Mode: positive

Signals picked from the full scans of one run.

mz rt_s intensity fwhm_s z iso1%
142.995 915 3.1e1 6 - -
256.920 915 2.9e1 3 - -
562.559 915 2.2e1 5 - -
560.512 915 1.9e1 3 - -
582.609 915 1.7e1 7 - -
103.956 915 1.5e1 5 - -
471.335 915 1.2e1 4 - -
532.485 915 1.2e1 3 - -
124.964 915 8.1e0 5 - -
113.965 915 1.9e1 6 - -
172.997 915 6.1e0 6 - -
566.579 916 2.9e1 6 - -
576.548 916 2.8e1 5 - -
592.593 916 2.5e1 7 - -
548.526 916 2.3e1 7 - -
498.513 916 1.6e1 5 - -
579.595 916 9.9e0 3 - -
583.614 916 1.1e1 6 - -
443.345 916 1.0e1 6 - -
538.536 917 3.1e1 10 - -
646.636 917 2.3e1 9 - -
508.295 917 1.0e1 4 - -
128.960 917 7.0e0 6 - -
131.530 917 5.1e0 8 - -
687.158 917 8.1e0 3 - -
478.454 917 7.1e0 6 - -
111.591 917 5.1e0 5 - -
103.961 918 2.2e1 7 - -
544.479 918 1.0e1 3 - -
555.178 918 3.3e1 4 - -
592.585 918 2.0e1 2 - -
105.959 918 1.4e1 8 - -
607.624 918 1.3e1 3 - -
540.554 919 2.7e1 4 - -
662.659 919 1.6e1 4 - -
547.539 919 1.5e1 2 - -
559.503 919 1.1e1 7 - -
391.825 919 6.3e0 6 - -
616.609 919 1.6e1 6 - -
552.562 920 3.7e1 6 - -
564.559 920 3.5e1 12 - -
560.522 920 2.3e1 11 - -
102.510 920 9.1e0 5 - -
167.990 920 1.6e1 9 - -
470.476 920 1.1e1 4 - -
714.672 920 7.1e0 5 - -
522.516 921 2.9e1 11 - -
582.605 921 2.4e1 3 - -
158.963 921 1.9e1 5 - -
518.477 921 1.5e1 7 - -
578.576 921 3.1e1 6 - -
241.889 921 1.7e1 4 - -
605.590 921 1.4e1 4 - -
354.946 921 9.1e0 9 - -
436.374 921 5.8e0 3 - -
142.995 922 2.9e1 10 - -
630.604 922 1.6e1 4 - -
207.027 922 1.2e1 5 - -
456.454 922 1.0e1 8 - -
524.521 922 2.9e1 3 - -
554.575 922 2.7e1 6 - -
114.018 922 2.2e1 13 - -
103.957 922 2.0e1 6 - -
102.134 922 1.7e1 3 - -
633.624 922 1.4e1 5 - -
647.637 922 1.3e1 2 - -
147.941 922 1.2e1 3 - -
131.534 922 7.1e0 5 - -
165.995 923 3.2e1 8 - -
313.274 923 3.0e1 10 - -
548.524 923 2.7e1 4 - -
692.625 923 1.9e1 4 - -
574.533 923 1.7e1 5 - -
514.546 923 1.3e1 6 - -
576.556 923 2.6e1 13 - -
628.577 923 1.6e1 6 - -
514.531 923 1.3e1 4 - -
182.190 923 1.0e1 6 - -
112.280 923 6.1e0 4 - -
539.236 923 4.1e0 3 - -
546.499 924 1.7e1 4 - -
544.502 924 1.5e1 4 - -
639.677 924 9.1e0 4 - -
111.283 924 7.1e0 3 - -
453.790 924 3.0e1 18 - -
602.568 924 2.0e1 5 - -
110.021 924 1.7e1 5 - -
149.936 924 9.1e0 4 - -
444.462 924 6.1e0 3 - -
553.555 925 1.6e1 9 - -
103.964 925 1.2e1 5 - -
606.612 925 2.9e1 3 - -
146.985 925 2.6e1 9 - -
665.687 925 1.2e1 3 - -
535.508 925 9.8e0 5 - -
453.798 926 3.1e1 3 - -
256.921 926 2.1e1 2 - -
617.577 926 1.4e1 3 - -
590.576 926 3.1e1 5 - -
620.616 926 2.2e1 4 - -
484.507 926 1.9e1 3 - -
595.610 926 1.9e1 9 - -
537.545 926 1.8e1 6 - -
657.614 926 1.2e1 6 - -
125.977 926 8.8e0 5 - -
102.096 926 7.1e0 9 - -
568.569 927 2.3e1 3 - -
603.561 927 1.7e1 4 - -
658.614 927 1.4e1 4 - -
113.961 927 8.5e0 5 - -
549.522 927 2.0e1 4 - -
660.639 927 1.9e1 7 - -
635.642 927 1.6e1 6 - -
383.273 927 1.0e1 5 - -
486.498 927 7.1e0 5 - -
245.888 928 3.6e1 6 - -
594.597 928 3.1e1 9 - -
604.577 928 2.5e1 5 - -
113.517 928 1.6e1 5 - -
185.992 928 1.3e1 5 - -
100.954 928 1.1e1 5 - -
145.961 928 3.7e1 3 - -
582.589 928 2.8e1 7 - -
286.910 928 2.4e1 4 - -
633.630 928 1.8e1 3 - -
313.913 928 1.8e1 6 - -
662.670 928 1.6e1 5 - -
638.661 928 1.5e1 3 - -
587.526 928 9.1e0 7 - -
608.611 929 3.2e1 17 - -
618.609 929 2.9e1 6 - -
588.551 929 2.5e1 5 - -
526.543 929 2.2e1 4 - -
102.513 929 8.1e0 7 - -
646.647 930 2.0e1 4 - -
521.493 930 1.5e1 4 - -
532.485 930 1.2e1 4 - -
716.211 930 9.9e0 5 - -
131.537 930 7.1e0 3 - -
588.567 930 1.9e1 6 - -
498.500 930 1.3e1 6 - -
674.658 930 1.2e1 3 - -
700.636 930 1.0e1 3 - -
165.994 931 3.7e1 7 - -
538.543 931 3.6e1 5 - -
551.554 931 2.4e1 5 - -
626.586 931 1.8e1 4 - -
167.993 931 1.3e1 4 - -
157.086 931 9.1e0 6 - -
304.911 931 6.1e0 4 - -
522.507 931 2.8e1 9 - -
591.569 931 2.0e1 5 - -
256.917 931 1.7e1 4 - -
663.642 931 1.3e1 4 - -
170.104 931 1.1e1 5 - -
109.520 931 8.3e0 7 - -
550.545 932 3.8e1 5 - -
241.900 932 1.9e1 4 - -
482.470 932 1.8e1 6 - -
672.660 932 1.7e1 6 - -
637.672 932 1.1e1 4 - -
519.481 932 7.1e0 7 - -
560.533 932 2.2e1 3 - -
589.557 932 1.5e1 5 - -
601.565 932 1.1e1 4 - -
117.964 933 1.5e1 12 - -
100.957 933 1.4e1 6 - -
124.968 933 1.1e1 7 - -
622.634 933 3.4e1 5 - -
621.607 933 2.6e1 5 - -
595.599 933 2.4e1 5 - -
518.476 933 1.4e1 4 - -
137.967 933 1.0e1 6 - -
125.972 933 9.6e0 3 - -
101.969 933 8.1e0 7 - -
524.528 934 3.5e1 7 - -
534.503 934 2.4e1 6 - -
468.459 934 1.5e1 4 - -
535.519 934 1.4e1 4 - -
555.578 934 1.2e1 5 - -
533.504 934 1.1e1 4 - -
110.943 934 7.1e0 5 - -
430.450 934 5.1e0 5 - -
498.517 934 2.1e1 7 - -
513.524 934 1.7e1 4 - -
706.696 934 1.4e1 3 - -
648.657 935 2.9e1 3 - -
607.599 935 2.1e1 8 - -
609.604 935 2.0e1 4 - -
680.632 935 1.5e1 3 - -
313.914 935 1.2e1 5 - -
618.593 935 3.4e1 4 - -
526.531 935 2.6e1 7 - -
138.985 935 2.5e1 4 - -
183.967 935 1.8e1 6 - -
626.572 935 1.7e1 3 - -
114.020 935 1.7e1 7 - -
286.919 935 1.4e1 4 - -
927.267 935 1.4e1 10 - -
716.206 935 1.3e1 5 - -
102.074 935 6.1e0 4 - -
604.591 936 3.4e1 8 - -
536.524 936 3.4e1 15 - -
610.635 936 2.9e1 8 - -
302.899 936 1.7e1 4 - -
547.501 936 1.5e1 5 - -
113.967 936 1.4e1 6 - -
113.521 936 1.0e1 10 - -
172.995 936 1.0e1 4 - -
524.522 936 3.6e1 6 - -
568.593 936 3.5e1 7 - -
560.512 936 2.4e1 3 - -
551.542 936 2.2e1 4 - -
535.507 936 1.6e1 2 - -
527.556 936 1.0e1 4 - -
580.588 937 3.5e1 7 - -
563.546 937 2.6e1 7 - -
630.608 937 2.0e1 4 - -
549.522 937 1.9e1 7 - -
688.668 937 1.6e1 4 - -
241.891 937 1.6e1 5 - -
570.613 937 1.3e1 4 - -
715.200 937 1.2e1 3 - -
170.099 937 1.0e1 5 - -
217.115 937 7.8e0 4 - -
149.028 937 7.6e0 6 - -
660.640 937 2.2e1 8 - -
590.568 938 3.8e1 4 - -
145.961 938 2.8e1 15 - -
593.579 938 2.2e1 5 - -
507.276 938 2.1e1 10 - -
676.686 938 2.0e1 5 - -
286.912 938 1.9e1 9 - -
750.688 938 5.1e0 3 - -
142.994 938 3.0e1 14 - -
562.549 939 3.1e1 10 - -
620.633 939 3.0e1 5 - -
508.494 939 2.3e1 7 - -
554.575 939 3.8e1 9 - -
588.563 939 2.4e1 7 - -
496.510 939 1.8e1 5 - -
224.994 939 1.4e1 4 - -
102.090 939 1.1e1 4 - -
109.521 939 5.3e0 4 - -
650.652 940 2.7e1 3 - -
600.556 940 2.1e1 5 - -
140.962 940 1.4e1 4 - -
302.907 940 9.1e0 4 - -
658.507 940 6.1e0 6 - -
356.829 940 5.6e0 4 - -
223.992 940 3.5e1 7 - -
636.645 940 2.9e1 9 - -
284.914 940 2.8e1 8 - -
101.512 940 2.4e1 4 - -
546.513 940 2.4e1 4 - -
496.491 940 2.1e1 4 - -
601.560 940 1.6e1 4 - -
618.601 941 3.2e1 5 - -
616.588 941 3.0e1 9 - -
632.619 941 3.0e1 6 - -
686.652 941 1.1e1 5 - -
223.996 941 3.3e1 7 - -
560.518 941 2.7e1 6 - -
637.631 941 1.9e1 5 - -
603.571 941 1.7e1 5 - -
571.618 941 8.1e0 5 - -
217.106 941 8.1e0 5 - -
498.503 942 1.7e1 8 - -
544.496 942 1.6e1 3 - -
110.027 942 1.4e1 3 - -
558.503 942 1.3e1 6 - -
673.648 942 1.1e1 7 - -
185.990 942 1.0e1 4 - -
726.681 942 7.6e0 4 - -
112.968 942 5.1e0 4 - -
524.530 942 3.5e1 5 - -
582.596 942 3.0e1 8 - -
509.502 942 1.3e1 5 - -
629.584 942 1.2e1 5 - -
137.967 942 1.0e1 3 - -
647.627 943 2.1e1 8 - -
244.893 943 1.6e1 12 - -
927.271 943 1.3e1 4 - -
487.360 943 1.2e1 4 - -
576.550 943 3.8e1 4 - -
842.542 943 2.7e1 4 - -
581.585 943 2.7e1 5 - -
508.499 943 2.3e1 5 - -
551.554 943 1.8e1 4 - -
100.959 943 1.6e1 9 - -
555.563 943 1.3e1 5 - -
679.715 943 1.3e1 4 - -
568.579 944 3.7e1 5 - -
622.626 944 3.7e1 6 - -
480.459 944 1.3e1 4 - -
186.984 944 3.3e1 10 - -
624.632 944 2.8e1 4 - -
105.957 944 1.2e1 5 - -
731.749 944 6.1e0 4 - -
110.021 945 1.3e1 7 - -
339.346 945 2.7e1 6 - -
674.670 945 1.9e1 4 - -
715.218 945 1.8e1 5 - -
241.889 945 1.2e1 7 - -
565.549 946 2.2e1 6 - -
407.332 946 1.2e1 4 - -
136.022 946 1.2e1 9 - -
928.279 946 1.2e1 3 - -
716.694 946 1.1e1 5 - -
744.724 946 5.4e0 5 - -
590.560 946 3.6e1 7 - -
624.644 946 2.8e1 4 - -
102.129 946 2.2e1 23 - -
522.502 946 2.0e1 5 - -
165.994 946 1.8e1 4 - -
558.524 946 1.4e1 8 - -
354.197 947 1.6e1 5 - -
631.594 947 1.2e1 3 - -
561.514 947 1.1e1 9 - -
593.588 947 3.2e1 6 - -
577.563 947 2.3e1 6 - -
609.627 947 2.3e1 4 - -
546.522 947 1.5e1 4 - -
507.284 947 9.1e0 8 - -
102.509 947 9.1e0 9 - -
522.509 948 2.8e1 3 - -
630.599 948 2.6e1 6 - -
103.958 948 2.1e1 7 - -
672.643 948 2.0e1 6 - -
113.517 948 7.1e0 3 - -
101.971 948 6.1e0 4 - -
548.518 948 2.7e1 6 - -
691.693 948 8.1e0 4 - -
650.657 949 2.8e1 7 - -
115.968 949 2.0e1 5 - -
396.221 949 8.1e0 4 - -
185.119 949 6.1e0 5 - -
524.524 949 3.8e1 6 - -
636.658 949 2.8e1 10 - -
600.557 949 2.0e1 4 - -
684.643 949 1.2e1 4 - -
224.995 949 1.1e1 6 - -
147.933 949 6.1e0 7 - -
245.883 950 3.2e1 11 - -
662.671 950 2.8e1 16 - -
660.638 950 2.4e1 9 - -
645.605 950 2.1e1 6 - -
556.595 950 1.5e1 4 - -
527.539 950 1.1e1 3 - -
632.613 950 3.4e1 10 - -
602.565 950 3.2e1 13 - -
610.647 950 3.1e1 4 - -
284.917 950 2.9e1 8 - -
567.577 950 2.3e1 7 - -
537.531 950 2.2e1 4 - -
560.528 950 2.0e1 8 - -
182.196 950 1.6e1 11 - -
573.517 950 1.5e1 6 - -
453.799 950 1.3e1 5 - -
105.962 950 1.1e1 7 - -
398.241 950 7.1e0 4 - -
618.596 951 3.1e1 7 - -
554.577 951 3.1e1 4 - -
510.511 951 2.5e1 5 - -
138.985 951 2.2e1 6 - -
413.281 951 1.6e1 5 - -
647.637 951 1.6e1 6 - -
689.684 951 1.4e1 8 - -
684.667 951 1.3e1 4 - -
112.086 951 8.1e0 3 - -
563.537 951 2.0e1 6 - -
520.502 951 2.0e1 9 - -
145.960 951 2.0e1 6 - -
541.569 951 1.7e1 7 - -
661.644 951 1.7e1 8 - -
170.099 951 1.4e1 10 - -
639.185 951 6.1e0 3 - -
522.510 952 2.6e1 3 - -
532.487 952 1.2e1 3 - -
604.598 952 3.4e1 5 - -
588.563 952 3.0e1 6 - -
186.985 952 2.8e1 10 - -
558.506 952 1.4e1 8 - -
492.459 952 9.1e0 4 - -
554.565 953 3.5e1 5 - -
526.533 953 3.2e1 3 - -
649.644 953 1.7e1 6 - -
928.244 953 1.2e1 4 - -
606.607 953 3.8e1 9 - -
652.670 953 3.0e1 13 - -
586.539 953 1.9e1 9 - -
716.215 953 1.4e1 7 - -
480.465 953 1.0e1 3 - -
597.629 953 9.1e0 4 - -
510.506 954 3.0e1 8 - -
650.668 954 2.9e1 5 - -
672.654 954 2.3e1 3 - -
666.701 954 2.1e1 4 - -
555.581 954 1.6e1 3 - -
521.489 954 1.6e1 6 - -
